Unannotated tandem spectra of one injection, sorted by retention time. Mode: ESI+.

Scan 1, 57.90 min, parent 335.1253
<mz_array>56.962 81.073 85.082 90.885 95.008 107.047 111.149 121.094 142.058 148.943 154.945 169.100 170.929 184.966 199.013 201.913 204.918 224.024 241.048 265.071 266.717 270.864 289.024 306.694 316.885 317.273 317.760 321.146</mz_array>
<intensity_array>20 11 17 10 11 10 18 59 9 100 9 8 13 11 12 8 9 10 38 9 16 15 37 10 15 20 8 17</intensity_array>

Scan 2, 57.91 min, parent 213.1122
<mz_array>54.947 56.939 66.947 68.992 71.075 78.974 81.016 83.021 85.032 97.048 98.098 99.083 101.132 106.958 109.071 111.134 120.979 124.979 126.064 126.906 129.141 141.118 157.118 166.951 171.133 185.048 195.127 203.135</mz_array>
<intensity_array>63 57 17 100 32 14 31 31 16 35 12 61 12 14 64 47 14 22 19 13 16 34 17 20 14 32 18 14</intensity_array>

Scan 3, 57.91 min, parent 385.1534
<mz_array>72.985 73.994 90.967 99.028 149.020 161.876 166.988 169.033 173.967 218.190 218.797 221.064 221.948 223.079 224.795 225.124 226.058 226.946 228.919 239.071 241.067 245.863 264.152 297.087 298.283 298.996 300.865 301.189</mz_array>
<intensity_array>18 9 22 10 15 26 28 14 7 12 7 26 8 32 34 28 29 100 10 15 41 23 9 10 15 32 15 15</intensity_array>

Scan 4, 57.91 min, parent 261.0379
<mz_array>56.968 71.010 80.886 83.028 90.979 93.120 102.873 107.094 109.070 123.025 129.986 132.084 135.155 142.031 142.944 147.120 148.930 159.044 159.900 169.922 173.049 187.098 200.997 215.843 217.045 219.073 231.956 243.222</mz_array>
<intensity_array>36 30 18 23 17 22 18 35 23 21 27 20 19 27 24 17 73 21 100 38 22 39 16 39 24 36 19 74</intensity_array>

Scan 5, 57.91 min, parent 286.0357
<mz_array>54.972 57.053 62.922 69.085 81.072 97.055 99.010 111.085 112.126 112.951 116.970 124.928 158.980 159.946 160.989 161.941 163.020 174.941 209.066 213.060 218.038 220.061 236.019 246.008 263.810 268.990 269.337 271.130</mz_array>
<intensity_array>17 15 13 38 17 8 100 42 8 8 14 9 7 8 17 49 16 11 12 14 26 11 10 14 9 19 7 15</intensity_array>

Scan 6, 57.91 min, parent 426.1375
<mz_array>59.000 88.085 99.076 101.017 111.090 205.005 210.930 218.782 225.043 229.032 231.180 243.971 247.094 252.810 255.070 259.900 271.020 282.198 289.258 312.149 334.936 345.267 349.063 354.959 380.303 381.383 398.307 408.355</mz_array>
<intensity_array>5 3 9 17 7 3 3 5 4 100 4 3 3 3 5 5 70 4 5 3 3 5 32 6 4 6 3 4</intensity_array>

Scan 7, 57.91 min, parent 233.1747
<mz_array>55.026 56.928 58.907 69.082 81.071 84.972 95.127 101.075 109.079 119.111 121.111 122.991 130.980 135.011 144.914 149.016 158.977 162.940 176.974 187.154 191.114 194.822 204.906 214.817 215.171 217.072 218.845 219.191</mz_array>
<intensity_array>18 68 100 46 20 41 19 20 40 17 28 16 18 27 87 27 41 91 72 39 52 36 24 48 37 73 97 19</intensity_array>

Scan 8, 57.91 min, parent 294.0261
<mz_array>56.906 58.904 59.980 84.892 87.079 95.042 115.135 123.077 133.164 149.017 156.922 158.976 161.080 164.109 164.926 165.916 171.170 181.896 188.957 198.917 202.012 220.188 221.079 221.884 234.109 237.998 251.740 275.782</mz_array>
<intensity_array>59 34 22 32 44 33 28 25 20 30 89 25 58 64 12 22 64 27 16 24 13 24 100 20 19 81 14 13</intensity_array>

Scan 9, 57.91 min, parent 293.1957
<mz_array>56.951 73.040 91.100 225.028 227.063</mz_array>
<intensity_array>2 20 22 100 16</intensity_array>

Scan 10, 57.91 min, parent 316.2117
<mz_array>54.986 56.967 68.922 71.033 80.969 85.041 91.049 96.956 102.140 111.118 121.105 122.156 134.961 139.007 140.084 149.089 150.992 197.084 199.214 203.156 204.047 216.250 221.224 225.136 227.151 260.035 262.988 288.181</mz_array>
<intensity_array>70 100 17 30 47 30 37 18 56 17 16 35 16 80 24 29 27 17 17 57 23 62 24 42 73 36 24 17</intensity_array>

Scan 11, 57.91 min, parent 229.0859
<mz_array>54.931 69.060 70.014 88.054 95.042 100.026 108.107 109.006 114.037 115.031 142.114 150.992</mz_array>
<intensity_array>5 12 2 5 3 100 7 2 11 7 3 2</intensity_array>

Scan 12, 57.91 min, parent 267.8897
<mz_array>54.938 81.044 99.010</mz_array>
<intensity_array>28 4 100</intensity_array>

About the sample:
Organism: Homo sapiens
Acquired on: Orbitrap Eclipse
Method: MS/MS in quadrupole linear ion trap
Material: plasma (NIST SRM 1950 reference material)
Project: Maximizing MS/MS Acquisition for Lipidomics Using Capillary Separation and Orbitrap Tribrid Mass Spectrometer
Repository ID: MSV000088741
